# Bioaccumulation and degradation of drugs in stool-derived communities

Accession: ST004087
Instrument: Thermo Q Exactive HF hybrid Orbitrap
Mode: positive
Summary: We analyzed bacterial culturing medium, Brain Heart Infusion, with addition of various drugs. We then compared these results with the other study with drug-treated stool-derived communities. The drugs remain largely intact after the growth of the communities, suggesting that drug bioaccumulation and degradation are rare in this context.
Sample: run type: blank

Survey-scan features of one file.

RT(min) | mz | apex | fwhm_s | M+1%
2.76 | 327.0781 | 5.6e4 | 21 | -
2.76 | 310.8600 | 5.3e4 | 5 | -
2.76 | 79.0186 | 4.1e4 | 6 | -
2.76 | 223.0965 | 3.7e4 | 6 | -
2.76 | 139.0753 | 3.7e4 | 3 | -
2.76 | 236.1492 | 3.6e4 | 3 | -
2.76 | 171.1015 | 3.5e4 | 4 | -
2.76 | 211.9403 | 3.4e4 | 4 | -
2.76 | 246.2425 | 2.9e4 | 2 | -
2.77 | 252.1442 | 1.3e5 | 2 | -
2.77 | 167.1066 | 6.0e4 | 6 | -
2.77 | 196.2221 | 5.7e4 | 4 | -
2.77 | 166.0533 | 5.6e4 | 5 | -
2.77 | 139.0502 | 5.5e4 | 5 | -
2.77 | 202.1436 | 4.9e4 | 8 | -
2.77 | 209.1536 | 4.6e4 | 4 | -
2.77 | 79.0350 | 3.8e4 | 4 | -
2.77 | 123.0917 | 3.1e4 | 5 | -
2.77 | 193.1085 | 2.9e4 | 6 | -
2.77 | 181.1335 | 2.7e4 | 3 | -
2.78 | 225.1687 | 2.0e5 | 2 | -
2.78 | 348.0703 | 9.0e4 | 5 | -
2.78 | 173.0972 | 8.8e4 | 2 | -
2.78 | 218.0672 | 8.6e4 | 2 | -
2.78 | 287.8888 | 8.0e4 | 7 | -
2.78 | 200.9957 | 5.9e4 | 2 | -
2.78 | 196.0855 | 2.8e5 | 2 | -
2.78 | 198.1964 | 5.2e4 | 3 | -
2.78 | 242.9825 | 4.9e4 | 7 | -
2.78 | 180.0866 | 4.2e4 | 6 | -
2.78 | 60.0813 | 4.0e4 | 7 | -
2.79 | 174.0899 | 7.3e5 | 2 | -
2.79 | 151.1015 | 5.0e5 | 2 | -
2.79 | 280.0920 | 3.0e5 | 2 | -
2.79 | 134.0749 | 2.7e5 | 1 | -
2.79 | 89.0761 | 2.4e5 | 2 | -
2.79 | 252.9572 | 1.2e5 | 2 | -
2.79 | 228.0897 | 5.5e4 | 4 | -
2.79 | 163.1249 | 5.3e4 | 3 | -
2.80 | 271.0494 | 7.1e5 | 2 | -
2.80 | 293.0311 | 5.3e5 | 2 | -
2.80 | 130.0863 | 5.2e5 | 15 | 8
2.80 | 208.9935 | 4.4e5 | 2 | -
2.80 | 106.0501 | 3.3e5 | 4 | -
2.80 | 230.9755 | 3.0e5 | 3 | -
2.80 | 260.9650 | 2.6e5 | 2 | -
2.80 | 282.9467 | 2.3e5 | 2 | -
2.80 | 379.1105 | 2.1e5 | 1 | -
2.80 | 288.2029 | 2.1e5 | 3 | -
2.80 | 204.0145 | 2.0e5 | 2 | -
2.80 | 88.0695 | 1.9e5 | 2 | -
2.80 | 244.1291 | 1.8e5 | 2 | -
2.80 | 370.9741 | 1.1e5 | 2 | -
2.80 | 269.1607 | 1.1e5 | 3 | -
2.80 | 323.9733 | 7.7e4 | 2 | -
2.80 | 220.9466 | 7.5e4 | 2 | -
2.80 | 255.1452 | 7.2e4 | 2 | -
2.80 | 330.1700 | 6.8e4 | 30 | -
2.80 | 253.1796 | 6.6e4 | 5 | -
2.80 | 322.1875 | 6.6e4 | 2 | -
2.80 | 198.1238 | 5.7e4 | 2 | -
2.80 | 347.0250 | 5.7e4 | 2 | -
2.80 | 131.1179 | 4.6e4 | 9 | -
2.80 | 176.1159 | 4.5e4 | 3 | -
2.80 | 194.0812 | 3.8e4 | 2 | -
2.80 | 235.1187 | 3.8e4 | 7 | -
2.80 | 130.0499 | 5.9e5 | 3 | -
2.80 | 108.0627 | 5.7e5 | 2 | -
2.80 | 260.1968 | 3.1e5 | 2 | -
2.80 | 155.0426 | 2.5e5 | 2 | -
2.80 | 86.0796 | 2.1e5 | 2 | -
2.80 | 310.0411 | 1.4e5 | 2 | -
2.80 | 229.1294 | 1.2e5 | 2 | -
2.80 | 192.0243 | 7.8e4 | 4 | -
2.80 | 294.1811 | 7.8e4 | 2 | -
2.80 | 301.9912 | 7.3e4 | 3 | -
2.80 | 303.2142 | 4.9e4 | 2 | -
2.80 | 118.0687 | 4.4e4 | 8 | -
2.80 | 266.1234 | 3.7e4 | 2 | -
2.80 | 212.1486 | 2.9e4 | 6 | -
2.81 | 313.0599 | 4.7e5 | 2 | -
2.81 | 84.0448 | 3.1e5 | 3 | -
2.81 | 335.0419 | 2.9e5 | 2 | -
2.81 | 397.2192 | 1.6e5 | 3 | -
2.81 | 162.0760 | 1.4e5 | 15 | -
2.81 | 284.1715 | 1.2e5 | 2 | -
2.81 | 170.0422 | 7.3e4 | 2 | -
2.81 | 366.2138 | 6.1e4 | 2 | -
2.81 | 129.1387 | 5.7e4 | 16 | -
2.81 | 112.1123 | 5.3e4 | 5 | -
2.81 | 140.1070 | 3.9e4 | 5 | -
2.81 | 92.0709 | 3.7e4 | 7 | -
2.82 | 105.0740 | 7.1e5 | 2 | -
2.82 | 86.0573 | 6.3e5 | 2 | -
2.82 | 173.0612 | 4.4e5 | 2 | -
2.82 | 86.0604 | 4.2e5 | 2 | -
2.82 | 377.0526 | 2.6e5 | 2 | -
2.82 | 302.9752 | 2.1e5 | 3 | -
2.82 | 324.9574 | 2.0e5 | 3 | -
2.82 | 132.0625 | 1.9e5 | 2 | -
2.82 | 153.0915 | 1.2e5 | 2 | -
2.82 | 315.0018 | 1.0e5 | 2 | -
2.82 | 230.1134 | 8.8e4 | 3 | -
2.82 | 344.0019 | 8.2e4 | 2 | -
2.82 | 246.1561 | 5.8e4 | 4 | -
2.82 | 188.1281 | 5.4e4 | 8 | -
2.82 | 179.1431 | 4.7e4 | 10 | -
2.82 | 360.1805 | 4.4e4 | 5 | -
2.82 | 315.1496 | 4.2e4 | 3 | -
2.82 | 195.0432 | 6.0e5 | 2 | -
2.82 | 183.1468 | 3.8e5 | 2 | -
2.82 | 246.0252 | 2.7e5 | 2 | -
2.82 | 77.0395 | 2.0e5 | 4 | -
2.82 | 293.0199 | 1.9e5 | 3 | -
2.82 | 251.0042 | 1.5e5 | 2 | -
2.82 | 189.0869 | 1.4e5 | 2 | -
2.82 | 214.0296 | 1.3e5 | 2 | -
2.82 | 176.1029 | 8.5e4 | 3 | -
2.82 | 219.0974 | 7.4e4 | 2 | -
2.82 | 232.1404 | 7.2e4 | 2 | -
2.82 | 177.0870 | 5.0e4 | 4 | -
2.82 | 462.1471 | 3.4e4 | 3 | -
2.82 | 167.1178 | 3.3e4 | 2 | -
2.82 | 118.4431 | 3.1e4 | 3 | -
2.83 | 272.9856 | 2.2e5 | 2 | -
2.83 | 168.0767 | 1.9e5 | 4 | -
2.83 | 214.0739 | 1.3e5 | 24 | -
2.83 | 294.9679 | 1.1e5 | 2 | -
2.83 | 166.1204 | 8.2e4 | 2 | -
2.83 | 217.0252 | 7.9e4 | 2 | -
2.83 | 142.0040 | 6.6e4 | 10 | -
2.83 | 346.9394 | 6.1e4 | 2 | -
2.83 | 196.1554 | 5.6e4 | 5 | -
2.83 | 141.1023 | 4.3e4 | 5 | -
2.83 | 212.1646 | 4.3e4 | 5 | -
2.83 | 181.1221 | 3.7e4 | 4 | -
2.84 | 124.0969 | 5.3e4 | 17 | -
2.84 | 146.0601 | 4.8e4 | 10 | -
2.84 | 132.0752 | 4.2e4 | 3 | -
2.84 | 185.1284 | 3.9e4 | 3 | -
2.84 | 154.0864 | 3.9e4 | 5 | -
2.84 | 343.1539 | 3.4e4 | 4 | -
2.85 | 163.1409 | 6.3e4 | 3 | -
2.85 | 201.9911 | 5.8e4 | 4 | -
2.85 | 232.1135 | 4.0e4 | 8 | -
2.85 | 420.3326 | 3.9e4 | 15 | -
2.85 | 196.1858 | 3.6e4 | 4 | -
2.85 | 158.9641 | 7.0e4 | 5 | -
2.85 | 287.9801 | 6.5e4 | 5 | -
2.85 | 107.9670 | 5.7e4 | 5 | -
2.85 | 224.0116 | 4.9e4 | 5 | -
2.85 | 80.9483 | 4.0e4 | 2 | -
2.85 | 314.9410 | 3.8e4 | 3 | -
2.85 | 63.9983 | 3.1e4 | 13 | -
2.86 | 196.1613 | 1.1e5 | 7 | -
2.86 | 355.8760 | 6.5e4 | 3 | -
2.86 | 287.8888 | 6.5e4 | 4 | -
2.86 | 139.9633 | 6.0e4 | 10 | -
2.86 | 88.0219 | 5.3e4 | 24 | -
2.86 | 301.1411 | 5.3e4 | 4 | -
2.86 | 251.8887 | 5.2e4 | 4 | -
2.86 | 236.9068 | 5.0e4 | 3 | -
2.86 | 168.9194 | 5.0e4 | 4 | -
2.86 | 226.9512 | 4.9e4 | 3 | -
2.86 | 294.2273 | 4.2e4 | 2 | -
2.86 | 277.9102 | 4.2e4 | 4 | -
2.86 | 199.1693 | 3.8e4 | 5 | -
2.86 | 119.0853 | 3.4e4 | 4 | -
2.87 | 261.9174 | 3.3e5 | 7 | -
2.87 | 90.9770 | 1.8e5 | 5 | -
2.87 | 209.9460 | 1.8e5 | 5 | -
2.87 | 304.8939 | 1.2e5 | 3 | -
2.87 | 214.1499 | 1.1e5 | 3 | -
2.87 | 365.1054 | 1.1e5 | 6 | -
2.87 | 242.8730 | 8.6e4 | 5 | -
2.87 | 199.9753 | 7.9e4 | 4 | -
2.87 | 211.1441 | 6.2e4 | 19 | -
2.87 | 219.1743 | 5.6e4 | 9 | -
2.87 | 177.0547 | 5.2e4 | 24 | -
2.87 | 229.1548 | 5.0e4 | 10 | -
2.87 | 360.1499 | 5.0e4 | 2 | -
2.87 | 139.0753 | 3.8e4 | 2 | -
2.87 | 204.1231 | 3.8e4 | 7 | -
2.87 | 151.0353 | 3.4e4 | 5 | -
2.87 | 236.9983 | 1.8e5 | 21 | -
2.87 | 220.8910 | 1.1e5 | 7 | -
2.87 | 274.1873 | 1.1e5 | 4 | -
2.87 | 169.9773 | 5.1e4 | 5 | -
2.87 | 388.8030 | 4.4e4 | 2 | -
2.87 | 173.0806 | 4.1e4 | 3 | -
2.87 | 238.9015 | 4.1e4 | 2 | -
2.87 | 210.1488 | 3.6e4 | 5 | -
2.87 | 249.1849 | 3.5e4 | 7 | -
2.87 | 253.9625 | 3.0e4 | 2 | -
2.88 | 184.0733 | 2.2e5 | 5 | -
2.88 | 164.9301 | 2.1e5 | 6 | -
2.88 | 288.8783 | 6.3e4 | 5 | -
2.88 | 310.8602 | 6.2e4 | 4 | -
2.88 | 446.2430 | 5.0e4 | 3 | -
2.88 | 195.9935 | 4.5e4 | 4 | -
